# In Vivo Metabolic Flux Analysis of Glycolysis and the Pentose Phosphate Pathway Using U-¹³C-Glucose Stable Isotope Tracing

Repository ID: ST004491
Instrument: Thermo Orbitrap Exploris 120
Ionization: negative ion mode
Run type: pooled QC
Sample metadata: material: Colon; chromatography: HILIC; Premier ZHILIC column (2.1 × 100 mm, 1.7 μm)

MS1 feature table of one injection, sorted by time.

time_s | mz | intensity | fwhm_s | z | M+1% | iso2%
114 | 114.9341 | 3.9e5 | 23 | - | - | -
114 | 249.0075 | 6.1e5 | 3 | 1 | 8 | 7
114 | 191.9838 | 5.8e5 | 7 | - | - | -
114 | 85.0295 | 3.7e5 | 4 | - | - | -
115 | 117.9287 | 8.0e5 | 4 | - | - | -
115 | 127.0401 | 5.1e5 | 4 | 1 | 9 | -
115 | 186.1136 | 2.7e5 | 4 | 1 | 11 | -
115 | 141.0170 | 6.3e5 | 3 | 1 | 6 | -
115 | 89.0244 | 1.5e6 | 3 | 1 | 5 | -
115 | 71.0139 | 1.1e6 | 2 | 1 | 5 | -
115 | 117.0557 | 9.7e5 | 3 | 1 | 6 | -
115 | 163.0612 | 5.4e5 | 3 | - | - | -
116 | 283.0684 | 7.5e5 | 4 | 1 | 11 | -
116 | 101.0244 | 3.3e5 | 5 | - | - | -
116 | 194.9058 | 8.4e5 | 3 | - | - | -
116 | 135.0311 | 7.1e5 | 1 | - | - | -
116 | 112.9878 | 5.1e5 | 2 | - | - | -
116 | 210.0442 | 2.6e5 | 3 | - | - | -
116 | 202.9496 | 2.6e5 | 7 | - | - | -
117 | 71.0138 | 8.9e5 | 2 | - | - | -
117 | 111.0088 | 4.3e5 | 2 | - | - | -
117 | 377.0714 | 6.8e5 | 5 | 1 | 19 | -
117 | 393.0455 | 3.4e5 | 5 | 1 | 19 | -
117 | 679.0898 | 3.3e5 | 3 | - | - | -
117 | 111.0200 | 3.0e5 | 10 | - | - | -
117 | 471.0303 | 2.6e5 | 5 | - | - | -
117 | 173.0091 | 1.8e6 | 5 | - | - | -
117 | 99.0088 | 1.3e6 | 6 | - | - | -
117 | 142.9986 | 1.2e6 | 5 | - | - | -
117 | 168.9894 | 6.9e5 | 38 | - | - | -
117 | 231.9423 | 6.0e5 | 3 | - | - | -
117 | 261.0253 | 3.2e5 | 4 | - | - | -
117 | 825.2187 | 2.7e5 | 3 | - | - | -
118 | 268.0708 | 1.3e6 | 3 | 1 | 9 | -
118 | 860.1532 | 7.9e5 | 3 | 1 | 59 | -
118 | 129.0194 | 7.0e5 | 6 | - | - | -
118 | 203.9474 | 5.2e5 | 6 | - | - | -
118 | 592.0716 | 1.6e6 | 4 | 1 | 24 | 6
118 | 591.0739 | 6.4e5 | 4 | - | - | -
118 | 111.0088 | 4.5e5 | 4 | - | - | -
118 | 366.9986 | 1.5e6 | 3 | 1 | 11 | 4
118 | 135.0312 | 1.3e6 | 3 | - | - | -
118 | 803.2350 | 7.7e5 | 3 | 1 | 35 | 11
118 | 859.1547 | 5.1e5 | 3 | - | - | -
118 | 203.0866 | 4.9e5 | 4 | - | - | -
118 | 319.9584 | 4.1e5 | 2 | 1 | 22 | -
118 | 841.1858 | 3.6e5 | 3 | 1 | 42 | 25
118 | 680.0879 | 3.2e5 | 3 | - | - | -
118 | 661.1172 | 3.0e5 | 3 | 1 | 29 | -
118 | 303.0503 | 2.9e5 | 3 | 1 | 16 | 37
118 | 237.0915 | 2.9e5 | 4 | - | - | -
118 | 557.1361 | 1.8e6 | 4 | 1 | 23 | 5
118 | 573.1101 | 1.5e6 | 4 | 1 | 24 | -
118 | 117.9287 | 9.1e5 | 9 | 1 | 11 | -
118 | 202.0788 | 8.9e5 | 4 | 1 | 17 | -
118 | 279.0357 | 3.4e5 | 3 | - | - | -
119 | 158.9391 | 1.4e6 | 2 | 1 | 4 | -
119 | 194.9058 | 7.6e5 | 2 | - | - | -
119 | 330.0692 | 4.8e5 | 3 | - | - | -
119 | 191.0197 | 4.7e5 | 5 | 1 | 12 | -
119 | 112.9856 | 4.2e5 | 5 | - | - | -
119 | 633.1220 | 3.2e5 | 4 | - | - | -
119 | 126.9050 | 2.7e5 | 5 | - | - | -
119 | 444.0328 | 5.4e5 | 6 | - | - | -
119 | 425.0627 | 3.4e5 | 6 | 1 | 19 | -
119 | 384.0120 | 6.5e5 | 6 | - | - | -
119 | 85.0043 | 5.2e5 | 6 | - | - | -
120 | 165.0768 | 9.0e5 | 1 | - | - | -
120 | 443.0354 | 5.6e5 | 5 | - | - | -
120 | 349.0765 | 4.7e5 | 6 | 1 | 15 | -
120 | 194.9058 | 9.3e5 | 5 | - | - | -
121 | 85.0043 | 3.9e5 | 3 | - | - | -
121 | 165.0768 | 1.5e6 | 2 | 1 | 9 | -
122 | 99.0087 | 4.6e5 | 2 | - | - | -
124 | 191.9838 | 5.6e5 | 4 | - | - | -
125 | 194.9058 | 9.6e5 | 2 | - | - | -
125 | 229.9299 | 3.0e5 | 9 | - | - | -
125 | 393.9627 | 2.7e5 | 8 | 1 | 12 | -
125 | 191.9838 | 5.6e5 | 2 | - | - | -
125 | 141.0169 | 8.2e5 | 8 | - | - | -
125 | 249.0075 | 7.2e5 | 3 | - | - | -
126 | 217.0030 | 2.6e6 | 20 | - | - | -
126 | 271.9404 | 2.9e5 | 8 | - | - | -
126 | 85.0043 | 4.0e5 | 2 | 1 | 6 | -
127 | 158.9391 | 1.3e6 | 2 | - | - | -
127 | 194.9058 | 1.1e6 | 1 | - | - | -
127 | 99.0088 | 4.3e5 | 3 | 1 | 7 | -
127 | 158.9393 | 1.1e6 | 2 | - | - | -
128 | 117.0557 | 1.2e6 | 3 | 1 | 8 | -
128 | 103.0401 | 1.0e6 | 1 | - | - | -
128 | 85.0043 | 5.0e5 | 4 | - | - | -
128 | 99.0087 | 4.9e5 | 1 | 1 | 6 | -
128 | 114.9341 | 3.2e5 | 13 | - | - | -
128 | 265.1479 | 9.3e5 | 13 | - | - | -
128 | 158.9393 | 1.2e6 | 2 | - | - | -
129 | 150.0421 | 5.6e5 | 3 | 1 | 6 | -
129 | 147.0452 | 1.7e6 | 4 | 1 | 11 | 2
129 | 446.0891 | 9.8e5 | 3 | 1 | 18 | -
129 | 422.0448 | 4.3e5 | 3 | 1 | 19 | 34
129 | 306.0834 | 3.8e5 | 5 | 1 | 16 | 14
129 | 294.9397 | 3.5e5 | 4 | 1 | 12 | 22
129 | 299.0210 | 3.1e5 | 5 | 1 | 13 | -
129 | 551.1470 | 3.0e5 | 2 | 1 | 23 | -
129 | 341.0314 | 1.3e6 | 5 | 1 | 17 | -
129 | 99.0088 | 5.7e5 | 2 | - | - | -
129 | 292.9427 | 4.9e5 | 4 | - | - | -
129 | 191.9838 | 4.8e5 | 1 | - | - | -
129 | 445.0915 | 3.4e5 | 4 | - | - | -
129 | 351.1326 | 3.2e5 | 4 | 1 | 24 | -
129 | 246.0748 | 5.4e5 | 5 | 1 | 18 | -
129 | 280.0125 | 5.3e5 | 5 | - | - | -
129 | 340.0336 | 4.5e5 | 5 | - | - | -
130 | 322.0609 | 5.1e5 | 5 | - | - | -
130 | 194.9058 | 1.3e6 | 3 | - | - | -
131 | 160.9355 | 1.0e6 | 12 | - | - | -
131 | 117.9287 | 7.0e5 | 8 | - | - | -
131 | 159.9392 | 4.2e5 | 12 | - | - | -
131 | 191.9838 | 5.1e5 | 3 | - | - | -
132 | 194.9058 | 1.3e6 | 1 | - | - | -
132 | 320.9556 | 2.8e5 | 2 | - | - | -
132 | 134.8947 | 3.2e5 | 8 | - | - | -
132 | 170.8332 | 2.8e5 | 1 | - | - | -
132 | 238.9128 | 2.6e5 | 11 | - | - | -
132 | 158.9391 | 1.3e6 | 2 | 1 | 3 | 3
132 | 141.0169 | 7.5e5 | 3 | 1 | 7 | -
132 | 159.9392 | 3.8e5 | 2 | - | - | -
133 | 117.0194 | 3.1e5 | 3 | - | - | -
133 | 221.0303 | 3.1e5 | 3 | 1 | 9 | -
133 | 208.0649 | 6.9e5 | 2 | 1 | 9 | -
133 | 99.0088 | 5.3e5 | 4 | - | - | -
134 | 142.9986 | 8.9e5 | 2 | 1 | 7 | -
134 | 142.0510 | 2.6e5 | 2 | - | - | -
134 | 283.0823 | 7.9e5 | 4 | 1 | 18 | 4
134 | 117.0557 | 7.2e5 | 3 | 1 | 6 | -
134 | 191.9838 | 5.3e5 | 2 | - | - | -
134 | 218.9583 | 3.4e5 | 25 | 1 | 7 | -
134 | 141.0169 | 9.7e5 | 2 | - | - | -
134 | 127.0401 | 6.0e5 | 2 | 1 | 11 | 7
134 | 85.0295 | 4.3e5 | 4 | 1 | 7 | -
135 | 208.1190 | 4.3e5 | 4 | 1 | 8 | -
135 | 222.1347 | 1.0e6 | 3 | 1 | 11 | -
135 | 204.1241 | 6.0e5 | 4 | 1 | 12 | -
136 | 293.2082 | 1.4e6 | 3 | 1 | 12 | -
136 | 212.0904 | 1.0e6 | 2 | - | - | -
136 | 398.2660 | 7.3e5 | 4 | - | - | -
136 | 141.0169 | 6.8e5 | 2 | - | - | -
136 | 337.2345 | 3.5e5 | 3 | 1 | 19 | -
137 | 299.1379 | 6.4e5 | 3 | - | - | -
137 | 145.0506 | 3.2e5 | 4 | - | - | -
137 | 246.0282 | 7.8e5 | 5 | 1 | 9 | 6
137 | 265.0366 | 7.1e5 | 6 | - | - | -
137 | 153.0306 | 6.9e5 | 4 | 1 | 8 | -
137 | 89.0244 | 2.6e6 | 4 | 1 | 5 | -
137 | 317.1017 | 4.7e5 | 4 | 1 | 17 | -
137 | 247.0260 | 4.2e5 | 5 | 1 | 10 | -
137 | 190.0510 | 2.7e5 | 5 | - | - | -
137 | 134.0472 | 2.7e5 | 41 | - | - | -
137 | 103.0401 | 2.4e6 | 2 | - | - | -
137 | 304.1038 | 4.2e5 | 2 | 1 | 15 | -
138 | 307.0472 | 2.2e6 | 6 | 1 | 10 | -
138 | 288.0766 | 1.1e6 | 5 | 1 | 12 | -
138 | 377.1227 | 1.0e6 | 4 | - | - | -
138 | 448.1963 | 7.9e5 | 3 | - | - | -
138 | 343.1724 | 5.2e5 | 3 | 1 | 17 | 16
138 | 359.1500 | 5.0e5 | 4 | 1 | 20 | -
138 | 203.0866 | 3.3e5 | 5 | - | - | -
138 | 379.1179 | 3.3e5 | 4 | - | - | -
138 | 396.2180 | 3.2e5 | 12 | 1 | 29 | -
138 | 190.0356 | 3.0e5 | 3 | - | - | -
138 | 98.0247 | 2.8e5 | 6 | - | - | -
138 | 248.0238 | 2.7e5 | 5 | - | - | -
138 | 272.0990 | 8.6e5 | 5 | 1 | 7 | 16
138 | 173.0091 | 7.7e5 | 2 | - | - | -
138 | 306.0493 | 6.5e5 | 5 | 1 | 13 | 35
138 | 101.0244 | 5.1e5 | 4 | 1 | 9 | -
138 | 87.0087 | 3.7e5 | 8 | - | - | -
138 | 112.0517 | 3.5e5 | 33 | - | - | -
139 | 103.0401 | 1.2e6 | 3 | - | - | -
139 | 231.1350 | 1.2e6 | 3 | 1 | 9 | -
139 | 191.9838 | 5.0e5 | 5 | - | - | -
139 | 293.1754 | 4.4e5 | 4 | 1 | 24 | -
139 | 187.1088 | 3.3e5 | 3 | - | - | -
139 | 297.1932 | 2.7e5 | 3 | 1 | 16 | -
139 | 155.0462 | 7.4e5 | 1 | - | - | -
139 | 354.0761 | 6.8e5 | 3 | 1 | 14 | 33
139 | 336.1189 | 4.4e5 | 4 | - | - | -
139 | 144.0302 | 3.1e5 | 2 | - | - | -
139 | 160.0074 | 2.8e5 | 5 | - | - | -
139 | 99.0088 | 5.5e5 | 3 | - | - | -
139 | 193.0288 | 4.8e5 | 2 | - | - | -
140 | 199.0379 | 7.2e5 | 3 | 1 | 6 | 33
140 | 73.0295 | 6.1e5 | 11 | - | - | -
140 | 158.9391 | 9.8e5 | 3 | - | - | -
140 | 122.9758 | 3.9e5 | 3 | - | - | -
140 | 334.1192 | 7.7e5 | 4 | 1 | 19 | -
140 | 129.0194 | 6.3e5 | 1 | - | - | -
140 | 111.0564 | 4.9e5 | 3 | - | - | -
140 | 143.0462 | 4.2e5 | 3 | - | - | -
141 | 71.0139 | 1.8e6 | 3 | 1 | 4 | -
141 | 127.0401 | 9.2e5 | 3 | 1 | 9 | -
